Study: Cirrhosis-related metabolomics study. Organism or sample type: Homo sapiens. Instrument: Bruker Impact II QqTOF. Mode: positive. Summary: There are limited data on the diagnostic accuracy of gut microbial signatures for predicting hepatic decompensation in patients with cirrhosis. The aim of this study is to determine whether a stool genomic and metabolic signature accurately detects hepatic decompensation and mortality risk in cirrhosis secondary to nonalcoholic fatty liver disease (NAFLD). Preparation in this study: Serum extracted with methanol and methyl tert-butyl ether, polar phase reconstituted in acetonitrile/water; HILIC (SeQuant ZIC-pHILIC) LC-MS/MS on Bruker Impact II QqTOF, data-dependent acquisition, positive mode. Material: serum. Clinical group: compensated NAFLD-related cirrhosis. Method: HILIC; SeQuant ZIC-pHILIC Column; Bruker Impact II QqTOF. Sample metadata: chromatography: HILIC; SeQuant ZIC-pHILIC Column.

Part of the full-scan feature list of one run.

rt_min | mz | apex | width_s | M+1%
12.79 | 295.168 | 1.4e3 | 10 | -
12.79 | 137.982 | 1.2e3 | 12 | -
12.79 | 822.991 | 1.1e3 | 8 | -
12.79 | 937.990 | 1.0e3 | 8 | -
12.79 | 230.994 | 9.6e2 | 11 | -
12.79 | 363.015 | 6.8e2 | 8 | -
12.82 | 311.200 | 2.3e3 | 14 | -
12.82 | 116.001 | 1.7e3 | 8 | -
12.82 | 316.235 | 1.4e3 | 15 | -
12.82 | 314.224 | 1.0e3 | 13 | -
12.86 | 313.216 | 7.6e2 | 12 | -
12.87 | 942.941 | 4.4e2 | 10 | -
12.90 | 329.211 | 7.1e2 | 19 | -
12.90 | 102.128 | 6.1e2 | 6 | -
12.91 | 175.027 | 8.6e2 | 25 | -
12.93 | 228.195 | 6.6e2 | 12 | -
12.93 | 125.070 | 5.1e2 | 4 | -
12.94 | 157.060 | 6.2e2 | 17 | -
12.96 | 294.154 | 6.9e2 | 17 | -
12.97 | 170.091 | 2.2e3 | 19 | -
13.01 | 272.017 | 6.6e2 | 30 | -
13.03 | 116.070 | 7.1e2 | 17 | -
13.03 | 217.038 | 6.0e2 | 18 | -
13.03 | 95.060 | 5.0e2 | 6 | -
13.04 | 228.194 | 5.9e2 | 8 | -
13.13 | 111.075 | 6.3e2 | 18 | -
13.16 | 158.995 | 6.0e2 | 10 | -
13.18 | 333.128 | 8.0e2 | 7 | -
13.18 | 119.090 | 6.5e2 | 4 | -
13.18 | 102.128 | 4.9e2 | 5 | -
13.20 | 496.343 | 4.9e2 | 5 | -
13.22 | 311.200 | 5.6e2 | 7 | -
13.22 | 125.070 | 4.2e2 | 5 | -
13.23 | 311.147 | 9.0e2 | 23 | -
13.23 | 177.006 | 6.0e2 | 7 | -
13.29 | 95.060 | 4.4e2 | 11 | -
13.31 | 333.128 | 9.0e2 | 16 | -
13.32 | 131.117 | 4.3e2 | 5 | -
13.36 | 311.199 | 5.6e2 | 3 | -
13.36 | 158.081 | 5.2e2 | 6 | -
13.37 | 125.071 | 5.3e2 | 7 | -
13.38 | 130.049 | 6.0e2 | 7 | -
13.46 | 159.049 | 6.5e2 | 28 | -
13.46 | 158.996 | 5.2e2 | 7 | -
13.46 | 217.038 | 4.2e2 | 4 | -
13.46 | 129.065 | 4.2e2 | 5 | -
13.48 | 116.985 | 5.3e2 | 5 | -
13.49 | 102.128 | 6.5e2 | 16 | -
13.52 | 247.209 | 5.4e2 | 5 | -
13.54 | 132.102 | 6.9e2 | 7 | -
13.61 | 130.049 | 5.1e2 | 7 | -
13.62 | 82.026 | 5.1e2 | 5 | -
13.63 | 159.049 | 4.0e2 | 5 | -
13.65 | 311.145 | 5.2e2 | 6 | -
13.66 | 333.129 | 6.0e2 | 15 | -
13.70 | 81.031 | 6.1e2 | 20 | -
13.71 | 132.101 | 6.4e2 | 9 | -
13.74 | 162.110 | 5.1e2 | 5 | -
13.77 | 158.995 | 5.9e2 | 13 | -
13.78 | 125.070 | 4.3e2 | 4 | -
13.81 | 247.210 | 4.6e2 | 6 | -
13.88 | 141.039 | 4.7e2 | 5 | -
13.89 | 132.101 | 4.9e2 | 4 | -
13.96 | 81.031 | 5.3e2 | 6 | -
13.98 | 102.128 | 6.4e2 | 6 | -
13.99 | 125.070 | 5.6e2 | 6 | -
14.01 | 132.101 | 5.8e2 | 3 | -
14.02 | 272.018 | 5.3e2 | 9 | -
14.10 | 81.031 | 5.9e2 | 4 | -
14.11 | 132.101 | 6.2e2 | 5 | -
14.11 | 175.027 | 7.8e2 | 27 | -
14.14 | 200.040 | 1.1e3 | 11 | -
14.15 | 159.049 | 4.9e2 | 9 | -
14.17 | 102.128 | 5.6e2 | 11 | -
14.19 | 81.031 | 4.4e2 | 5 | -
14.22 | 224.112 | 1.1e3 | 17 | -
14.24 | 119.089 | 5.6e2 | 6 | -
14.33 | 315.232 | 8.8e2 | 35 | -
14.33 | 175.026 | 6.2e2 | 8 | -
14.37 | 116.070 | 5.1e2 | 3 | -
14.45 | 73.064 | 5.8e2 | 7 | -
14.46 | 116.985 | 5.6e2 | 10 | -
14.49 | 264.216 | 5.2e2 | 21 | -
14.50 | 311.200 | 6.2e2 | 39 | -
14.50 | 217.038 | 5.8e2 | 5 | -
14.50 | 158.995 | 5.1e2 | 6 | -
14.52 | 204.152 | 1.2e3 | 21 | -
14.55 | 108.056 | 4.8e2 | 7 | -
14.60 | 102.128 | 5.2e2 | 23 | -
14.62 | 119.089 | 3.7e2 | 4 | -
14.67 | 130.085 | 3.5e2 | 4 | -
14.70 | 224.112 | 3.7e2 | 6 | -
14.73 | 159.050 | 5.2e2 | 8 | -
14.73 | 81.031 | 5.0e2 | 4 | -
14.75 | 158.995 | 8.9e2 | 15 | -
14.77 | 116.985 | 6.6e2 | 5 | -
14.81 | 217.038 | 5.2e2 | 6 | -
14.82 | 205.153 | 5.8e2 | 14 | -
14.82 | 200.039 | 5.0e2 | 3 | -
14.83 | 315.232 | 7.5e2 | 38 | -
14.83 | 311.204 | 6.4e2 | 5 | -
14.83 | 130.086 | 7.0e2 | 7 | -
14.85 | 177.005 | 5.8e2 | 5 | -
14.88 | 132.100 | 4.5e2 | 3 | -
14.88 | 264.216 | 4.7e2 | 9 | -
14.90 | 73.065 | 4.6e2 | 5 | -
14.92 | 116.986 | 5.0e2 | 4 | -
14.95 | 119.089 | 4.7e2 | 4 | -
14.97 | 188.138 | 1.1e3 | 17 | -
14.98 | 86.097 | 4.6e2 | 3 | -
15.00 | 264.216 | 6.1e2 | 7 | -
15.00 | 329.212 | 4.2e2 | 5 | -
15.01 | 116.986 | 5.1e2 | 7 | -
15.04 | 147.112 | 5.3e2 | 3 | -
15.04 | 158.996 | 5.1e2 | 3 | -
15.08 | 104.108 | 4.9e2 | 4 | -
15.11 | 311.200 | 8.2e2 | 60 | -
15.11 | 81.031 | 5.0e2 | 5 | -
15.12 | 157.079 | 5.7e2 | 15 | -
15.12 | 132.101 | 6.0e2 | 8 | -
15.12 | 217.038 | 5.0e2 | 4 | -
15.14 | 147.112 | 5.1e2 | 5 | -
15.21 | 104.108 | 6.4e2 | 7 | -
15.21 | 264.213 | 5.1e2 | 6 | -
15.21 | 177.006 | 4.6e2 | 9 | -
15.23 | 143.054 | 5.9e2 | 6 | -
15.25 | 102.128 | 5.6e2 | 9 | -
15.25 | 175.027 | 9.0e2 | 26 | -
15.32 | 264.216 | 5.9e2 | 4 | -
15.34 | 130.085 | 1.5e3 | 13 | -
15.35 | 183.109 | 7.1e2 | 14 | -
15.35 | 116.070 | 5.1e2 | 4 | -
15.36 | 315.232 | 8.7e2 | 44 | -
15.37 | 175.118 | 4.6e2 | 7 | -
15.40 | 132.100 | 4.7e2 | 4 | -
15.40 | 130.107 | 6.5e2 | 5 | -
15.41 | 162.130 | 1.0e3 | 18 | -
15.42 | 116.986 | 5.5e2 | 10 | -
15.44 | 264.218 | 6.2e2 | 5 | -
15.45 | 158.995 | 7.0e2 | 12 | -
15.46 | 102.128 | 4.2e2 | 6 | -
15.48 | 191.138 | 7.9e2 | 12 | -
15.49 | 147.112 | 6.8e2 | 3 | -
15.50 | 177.006 | 5.2e2 | 7 | -
15.51 | 132.101 | 6.1e2 | 6 | -
15.52 | 116.986 | 5.6e2 | 10 | -
15.54 | 175.027 | 6.4e2 | 9 | -
15.56 | 228.194 | 5.4e2 | 5 | -
15.58 | 178.057 | 7.6e2 | 11 | -
15.59 | 217.038 | 7.0e2 | 5 | -
15.59 | 159.049 | 5.6e2 | 5 | -
15.60 | 81.031 | 5.1e2 | 11 | -
15.63 | 86.096 | 4.0e2 | 2 | -
15.63 | 247.209 | 6.6e2 | 4 | -
15.68 | 310.169 | 7.2e2 | 7 | -
15.68 | 111.055 | 5.8e2 | 10 | -
15.68 | 217.035 | 4.8e2 | 4 | -
15.69 | 119.090 | 6.2e2 | 4 | -
15.70 | 331.148 | 1.2e3 | 13 | -
15.72 | 310.166 | 6.7e2 | 3 | -
15.73 | 189.134 | 6.9e2 | 7 | -
15.75 | 329.212 | 5.9e2 | 8 | -
15.77 | 116.986 | 5.2e2 | 13 | -
15.79 | 83.022 | 2.7e3 | 45 | -
15.79 | 189.133 | 5.6e2 | 5 | -
15.80 | 310.169 | 1.0e3 | 18 | -
15.82 | 102.128 | 4.9e2 | 5 | -
15.85 | 158.995 | 6.2e2 | 34 | -
15.85 | 217.036 | 4.5e2 | 2 | -
15.85 | 177.005 | 5.1e2 | 6 | -
15.85 | 159.048 | 4.8e2 | 3 | -
15.87 | 311.200 | 6.7e2 | 17 | -
15.88 | 264.217 | 7.3e2 | 18 | -
15.88 | 111.056 | 5.3e2 | 4 | -
15.89 | 155.973 | 7.0e2 | 14 | -
15.96 | 132.101 | 5.2e2 | 4 | -
15.99 | 295.150 | 1.9e3 | 10 | -
15.99 | 157.081 | 5.7e2 | 12 | -
16.03 | 175.026 | 7.0e2 | 37 | -
16.03 | 189.133 | 6.2e2 | 10 | -
16.03 | 212.094 | 8.7e2 | 24 | -
16.03 | 161.127 | 6.9e2 | 26 | -
16.08 | 116.985 | 7.4e2 | 6 | -
16.08 | 161.127 | 6.9e2 | 26 | -
16.08 | 170.096 | 6.3e2 | 14 | -
16.12 | 315.200 | 1.2e3 | 20 | -
16.12 | 358.200 | 7.7e2 | 24 | -
16.13 | 645.357 | 8.8e2 | 13 | -
16.16 | 477.269 | 1.5e3 | 20 | -
16.16 | 191.075 | 6.4e2 | 19 | -
16.20 | 101.107 | 1.4e3 | 15 | -
16.20 | 607.395 | 5.7e2 | 12 | -
16.20 | 469.287 | 5.7e2 | 11 | -
16.20 | 499.253 | 5.1e2 | 11 | -
16.22 | 461.294 | 6.6e2 | 15 | -
16.22 | 85.084 | 1.1e3 | 13 | -
16.22 | 624.379 | 6.7e2 | 14 | -
16.25 | 294.221 | 1.5e3 | 20 | -
16.25 | 132.090 | 1.3e3 | 15 | -
16.25 | 623.376 | 1.0e3 | 7 | -
